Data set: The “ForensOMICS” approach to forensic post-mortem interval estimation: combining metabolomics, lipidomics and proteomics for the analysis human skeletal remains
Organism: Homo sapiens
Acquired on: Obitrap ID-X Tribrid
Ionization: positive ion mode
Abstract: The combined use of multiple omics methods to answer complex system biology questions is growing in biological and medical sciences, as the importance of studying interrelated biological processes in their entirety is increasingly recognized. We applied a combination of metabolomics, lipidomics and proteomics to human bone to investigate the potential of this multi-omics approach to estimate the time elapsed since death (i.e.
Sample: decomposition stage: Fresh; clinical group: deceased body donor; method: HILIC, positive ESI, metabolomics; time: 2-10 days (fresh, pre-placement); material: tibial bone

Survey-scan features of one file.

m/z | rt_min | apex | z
426.2338 | 3.41 | 9.0e4 | -
298.1751 | 3.41 | 7.9e4 | -
458.2599 | 3.41 | 7.8e4 | -
273.1911 | 3.41 | 7.8e4 | -
225.0840 | 3.41 | 7.3e4 | -
340.1858 | 3.41 | 7.2e4 | -
572.9319 | 3.41 | 6.9e4 | -
191.0912 | 3.41 | 6.7e4 | -
384.2950 | 3.41 | 6.7e4 | -
637.1122 | 3.41 | 6.6e4 | -
822.5711 | 3.41 | 6.6e4 | -
625.7264 | 3.41 | 6.3e4 | -
443.2604 | 3.41 | 6.3e4 | -
569.0672 | 3.41 | 6.2e4 | -
246.1076 | 3.41 | 6.1e4 | -
760.4604 | 3.41 | 6.0e4 | -
154.0969 | 3.42 | 7.0e4 | -
144.1013 | 3.43 | 1.1e5 | -
636.3844 | 3.43 | 6.8e4 | -
328.1492 | 3.44 | 1.7e5 | -
131.1618 | 3.44 | 1.6e5 | -
373.2076 | 3.44 | 7.9e4 | -
255.1331 | 3.46 | 7.3e4 | -
453.3426 | 3.47 | 2.6e5 | 1
272.1595 | 3.47 | 2.3e5 | 1
294.1415 | 3.47 | 2.2e5 | -
184.1073 | 3.47 | 1.4e5 | -
114.0545 | 3.47 | 1.3e5 | -
270.1075 | 3.47 | 1.1e5 | -
131.0810 | 3.47 | 1.1e5 | -
238.1176 | 3.47 | 1.0e5 | -
167.0809 | 3.47 | 9.7e4 | -
287.0991 | 3.47 | 9.2e4 | -
287.1591 | 3.47 | 8.9e4 | -
127.1225 | 3.47 | 8.2e4 | -
350.1315 | 3.47 | 8.1e4 | -
102.0545 | 3.48 | 2.5e5 | -
121.0391 | 3.48 | 1.1e5 | -
153.0628 | 3.48 | 9.4e4 | -
705.3663 | 3.48 | 6.4e4 | -
